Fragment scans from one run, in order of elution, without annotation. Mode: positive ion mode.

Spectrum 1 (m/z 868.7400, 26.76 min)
285.2493 | 3; 293.3065 | 3; 311.2466 | 6; 313.2812 | 2; 521.4762 | 3; 523.4554 | 100; 547.4685 | 8; 549.4670 | 8; 569.5035 | 2; 571.4425 | 2; 595.4523 | 14; 601.5203 | 3; 623.4873 | 11; 833.7759 | 2; 851.6691 | 29

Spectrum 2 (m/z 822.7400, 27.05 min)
521.3995 | 30; 522.4131 | 100; 523.3807 | 92; 524.3879 | 6; 525.3988 | 6; 547.4277 | 14; 548.4235 | 48; 549.4064 | 69; 550.4099 | 41; 551.4098 | 49; 575.4370 | 6; 576.4236 | 23; 577.4142 | 33; 578.4630 | 23; 579.4409 | 31; 603.4584 | 3; 604.4756 | 13; 605.4548 | 19; 787.5833 | 2; 804.7610 | 3; 805.6022 | 36

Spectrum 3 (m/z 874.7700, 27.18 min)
573.4923 | 3; 574.4996 | 8; 575.5236 | 18; 576.5169 | 33; 577.5048 | 33; 578.5164 | 2; 579.5131 | 3; 599.5236 | 6; 600.5090 | 21; 601.4904 | 28; 602.5295 | 6; 603.5243 | 6; 839.7365 | 7; 857.6475 | 100

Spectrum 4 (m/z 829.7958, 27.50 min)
523.4093 | 49; 569.9035 | 13; 570.5090 | 100; 571.2452 | 3; 812.6613 | 6

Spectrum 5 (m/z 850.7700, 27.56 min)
549.4629 | 32; 550.4374 | 100; 551.4197 | 100; 552.4417 | 5; 553.4089 | 5; 575.4517 | 15; 576.4628 | 52; 577.4462 | 68; 578.4708 | 32; 579.4439 | 39; 603.5057 | 4; 604.4971 | 20; 605.4782 | 25; 815.7051 | 2; 833.6203 | 30

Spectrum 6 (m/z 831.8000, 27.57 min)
523.4796 | 12; 524.4989 | 37; 525.4640 | 34; 549.4948 | 6; 570.5551 | 23; 571.5699 | 87; 572.5477 | 100; 575.4821 | 8; 577.6233 | 4; 603.5729 | 5; 813.7652 | 4; 814.8079 | 9

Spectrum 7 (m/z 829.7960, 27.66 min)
95.0853 | 7; 109.1011 | 5; 121.1011 | 2; 123.1168 | 3; 135.1169 | 2; 225.2213 | 11; 254.2860 | 2; 272.2967 | 8; 299.2579 | 2; 523.4720 | 46; 570.5475 | 100

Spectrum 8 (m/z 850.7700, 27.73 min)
548.4661 | 4; 549.4925 | 12; 550.4813 | 26; 551.4797 | 48; 552.4776 | 65; 553.4615 | 66; 575.5355 | 24; 576.4979 | 80; 577.4735 | 100; 578.4753 | 16; 579.4905 | 19; 604.5190 | 7; 605.5319 | 10; 815.6486 | 3; 833.7056 | 14

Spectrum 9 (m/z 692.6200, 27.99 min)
178.0855 | 2; 244.1802 | 2; 361.1574 | 2; 369.3562 | 53; 370.3513 | 100; 371.3537 | 73; 617.3636 | 2; 633.7460 | 3; 635.3810 | 2; 640.6398 | 5; 674.7192 | 24; 675.5935 | 45; 676.5539 | 2

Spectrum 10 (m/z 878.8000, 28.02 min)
577.5189 | 31; 578.4946 | 100; 579.4630 | 95; 603.4896 | 13; 604.5276 | 49; 605.4900 | 53; 860.7629 | 2; 861.6894 | 19

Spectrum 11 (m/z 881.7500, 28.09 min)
577.4669 | 14; 578.4843 | 2; 579.4659 | 4; 580.4678 | 5; 581.5372 | 5; 597.4296 | 11; 599.4285 | 100; 600.4211 | 7; 601.4319 | 7; 603.5550 | 10; 606.4985 | 3; 607.5663 | 3; 625.4411 | 76; 626.4364 | 5

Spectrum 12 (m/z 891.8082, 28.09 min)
90.0391 | 5; 96.0895 | 7; 109.1005 | 13; 114.9212 | 6; 123.1176 | 7; 135.0349 | 5; 202.9921 | 7; 230.1206 | 7; 265.2527 | 9; 266.2530 | 8; 301.9736 | 6; 383.7860 | 6; 431.2016 | 5; 540.8115 | 7; 591.5339 | 45; 592.5389 | 100; 603.5378 | 21; 604.5394 | 48; 639.4907 | 7; 748.6655 | 6

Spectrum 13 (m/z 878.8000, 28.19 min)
549.4354 | 4; 575.4968 | 5; 576.5036 | 17; 577.5125 | 44; 578.5131 | 88; 579.4950 | 100; 580.5080 | 20; 581.4953 | 22; 603.5358 | 14; 604.5480 | 52; 605.5187 | 59; 606.5081 | 2; 607.5369 | 4; 633.5577 | 2; 861.7393 | 19

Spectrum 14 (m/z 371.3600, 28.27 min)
135.0319 | 33; 136.0300 | 29; 147.0695 | 32; 148.0179 | 33; 149.0487 | 36; 161.0129 | 36; 162.0334 | 40; 163.0362 | 26; 175.0700 | 26; 176.0910 | 27; 190.0833 | 48; 203.1004 | 35; 204.1182 | 43; 216.1119 | 40; 230.1104 | 34; 234.1532 | 46; 243.0727 | 37; 244.1543 | 100; 245.1503 | 50; 257.2666 | 26; 258.1726 | 48; 259.1754 | 50; 260.1845 | 74; 261.1857 | 42; 274.2677 | 44; 275.2147 | 30; 288.2014 | 67; 289.1938 | 47

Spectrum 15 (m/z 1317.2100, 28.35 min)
744.9499 | 6; 841.6063 | 3; 864.7116 | 6; 980.7826 | 4; 981.8281 | 5; 1004.4585 | 5; 1036.0348 | 3; 1064.8044 | 3; 1168.0432 | 9; 1185.0494 | 5; 1220.2156 | 10; 1221.2063 | 11; 1226.6388 | 14; 1228.0897 | 9; 1255.2407 | 14; 1256.7256 | 12; 1257.8949 | 14; 1267.9100 | 24; 1282.0629 | 11; 1284.1233 | 5; 1298.9264 | 78; 1299.8311 | 100; 1300.8462 | 3

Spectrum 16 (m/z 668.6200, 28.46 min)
215.9434 | 3; 283.2698 | 3; 301.2625 | 4; 363.3280 | 2; 369.3062 | 45; 370.3133 | 100; 371.2830 | 71; 610.6507 | 3; 650.5740 | 8; 651.6214 | 11

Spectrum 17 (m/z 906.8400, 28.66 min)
577.4775 | 62; 578.4859 | 3; 579.5171 | 3; 603.5704 | 13; 604.5475 | 46; 605.5508 | 66; 606.5514 | 60; 607.5373 | 100; 608.5457 | 13; 609.5268 | 11; 632.6649 | 4; 633.5554 | 44; 888.7864 | 2; 889.7824 | 15

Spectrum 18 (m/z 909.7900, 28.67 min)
578.5408 | 3; 579.5151 | 3; 580.6628 | 2; 597.4913 | 3; 599.5184 | 4; 603.5370 | 8; 604.5787 | 2; 605.5540 | 10; 606.5317 | 2; 607.5801 | 3; 608.5732 | 3; 609.5610 | 3; 625.5261 | 75; 626.5436 | 13; 627.5375 | 80; 628.5245 | 13; 629.5467 | 14; 630.5122 | 2; 635.6047 | 3; 653.5452 | 7; 909.7817 | 100

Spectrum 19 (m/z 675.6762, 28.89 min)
137.0856 | 10; 161.1341 | 15; 162.1350 | 13; 179.1033 | 11; 233.1561 | 11; 245.8223 | 9; 285.3399 | 10; 305.2441 | 68; 306.2484 | 100; 307.2517 | 36; 340.2216 | 13; 360.2755 | 12; 369.3532 | 16; 370.3522 | 39; 371.3561 | 24; 427.8557 | 12; 465.5066 | 13; 553.3002 | 11; 570.8630 | 12; 660.5245 | 11

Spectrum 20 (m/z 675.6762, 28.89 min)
203.1889 | 3; 243.1898 | 3; 305.1807 | 83; 306.1723 | 100; 307.1768 | 43; 369.3311 | 40; 370.3738 | 4; 371.3628 | 5; 617.8259 | 2; 657.5613 | 6; 658.6163 | 4; 666.4543 | 2

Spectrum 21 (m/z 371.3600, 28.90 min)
135.0224 | 35; 136.0064 | 28; 147.0331 | 33; 148.0091 | 34; 149.0214 | 32; 161.0578 | 36; 162.0503 | 40; 163.0654 | 32; 176.0716 | 31; 189.1207 | 30; 190.0821 | 40; 203.1299 | 28; 204.1372 | 36; 215.1058 | 30; 216.1129 | 51; 217.1626 | 32; 230.1588 | 37; 234.1892 | 42; 243.2168 | 36; 244.1617 | 100; 245.1409 | 48; 258.1880 | 67; 259.2021 | 43; 260.1868 | 71; 261.1894 | 32; 274.2193 | 47; 288.2407 | 57; 289.2361 | 36

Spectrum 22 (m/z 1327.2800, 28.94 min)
825.8441 | 82; 858.6796 | 25; 911.0207 | 46; 953.2275 | 11; 965.6802 | 37; 1038.9436 | 14; 1077.7739 | 69; 1081.1906 | 47; 1146.0267 | 52; 1254.8578 | 82; 1268.0901 | 100; 1269.2754 | 48; 1270.1250 | 72; 1280.8667 | 53; 1284.8344 | 53; 1297.6821 | 54

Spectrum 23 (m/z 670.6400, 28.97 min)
116.8514 | 11; 169.1657 | 11; 178.0026 | 13; 188.8897 | 11; 228.7921 | 11; 239.2553 | 11; 303.2291 | 100; 312.0006 | 10; 404.7400 | 13; 432.2052 | 11; 463.8217 | 12; 546.4407 | 10; 651.2769 | 12; 651.6441 | 13

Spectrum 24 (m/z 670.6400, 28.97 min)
303.2874 | 100; 349.2183 | 2; 369.4219 | 12; 370.4071 | 17; 371.3649 | 11; 537.4504 | 3; 555.4990 | 5; 583.4594 | 4; 624.5768 | 4; 625.4690 | 3; 652.6062 | 11; 653.5463 | 16

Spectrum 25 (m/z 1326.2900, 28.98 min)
589.1127 | 24; 839.7131 | 12; 857.5876 | 20; 886.3187 | 32; 965.7529 | 26; 1009.0742 | 18; 1027.4668 | 47; 1035.1370 | 43; 1044.1364 | 52; 1052.2253 | 90; 1062.1416 | 15; 1070.1251 | 40; 1124.3009 | 59; 1161.9918 | 28; 1204.1444 | 21; 1238.2307 | 17; 1252.3400 | 35; 1271.5997 | 39; 1274.2797 | 100; 1279.9866 | 21; 1289.4677 | 44; 1297.0627 | 58; 1297.9323 | 55; 1307.4128 | 11; 1308.1212 | 55; 1309.1884 | 71; 1310.3961 | 41; 1314.3860 | 59

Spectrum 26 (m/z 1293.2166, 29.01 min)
829.5601 | 15; 1039.7302 | 50; 1041.7246 | 100; 1042.6613 | 15; 1057.7303 | 15; 1059.6627 | 19; 1062.8123 | 19; 1081.7455 | 23; 1083.7219 | 37; 1097.8822 | 19; 1107.0060 | 12; 1109.6204 | 17; 1111.7437 | 11; 1162.9713 | 12; 1193.7391 | 14; 1205.2723 | 16; 1210.0055 | 21; 1224.0090 | 14; 1230.3727 | 19; 1232.4557 | 25; 1233.2806 | 63; 1236.0411 | 11; 1237.9191 | 30; 1257.3256 | 13; 1257.9863 | 15; 1274.3381 | 14; 1275.1675 | 90; 1275.9814 | 17

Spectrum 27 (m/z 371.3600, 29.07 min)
135.9623 | 54; 147.0166 | 42; 147.9772 | 47; 149.0058 | 42; 161.0652 | 60; 162.0205 | 67; 163.0600 | 35; 189.0527 | 39; 190.0518 | 60; 191.0568 | 36; 204.0862 | 51; 205.1342 | 40; 216.1219 | 45; 217.1111 | 34; 220.1349 | 35; 234.1383 | 75; 235.1428 | 45; 243.1774 | 34; 244.1416 | 100; 245.1371 | 82; 258.1444 | 80; 259.1644 | 66; 260.1553 | 66; 261.1466 | 49; 274.1644 | 53; 275.2212 | 39; 288.2029 | 59; 289.2682 | 75

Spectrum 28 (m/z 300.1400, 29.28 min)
131.1536 | 7; 164.0061 | 9; 168.1646 | 10; 169.1075 | 14; 176.0641 | 4; 186.0345 | 19; 188.9181 | 17; 204.2473 | 16; 240.1589 | 29; 242.0087 | 39; 245.1256 | 8; 258.1942 | 15; 270.2679 | 10; 270.9767 | 9; 272.1731 | 6; 282.3023 | 100; 283.1434 | 45

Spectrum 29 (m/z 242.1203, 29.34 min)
98.0949 | 18; 106.1407 | 4; 124.1362 | 2; 130.1305 | 6; 167.8378 | 2; 168.9627 | 20; 179.1702 | 4; 180.1225 | 3; 182.0262 | 100; 183.0601 | 13; 195.1047 | 3; 196.0853 | 12; 197.1300 | 3; 198.0483 | 4; 200.0180 | 11; 206.0874 | 4; 214.1852 | 6; 223.0867 | 2; 224.0571 | 46; 225.0160 | 20

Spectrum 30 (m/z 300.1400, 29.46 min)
81.1177 | 4; 153.1157 | 9; 208.1128 | 7; 211.8845 | 36; 222.2149 | 8; 240.2646 | 37; 258.1172 | 36; 264.0049 | 22; 265.2500 | 28; 300.1437 | 100

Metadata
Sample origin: Homo sapiens
MS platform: LTQ Velos ETD
Run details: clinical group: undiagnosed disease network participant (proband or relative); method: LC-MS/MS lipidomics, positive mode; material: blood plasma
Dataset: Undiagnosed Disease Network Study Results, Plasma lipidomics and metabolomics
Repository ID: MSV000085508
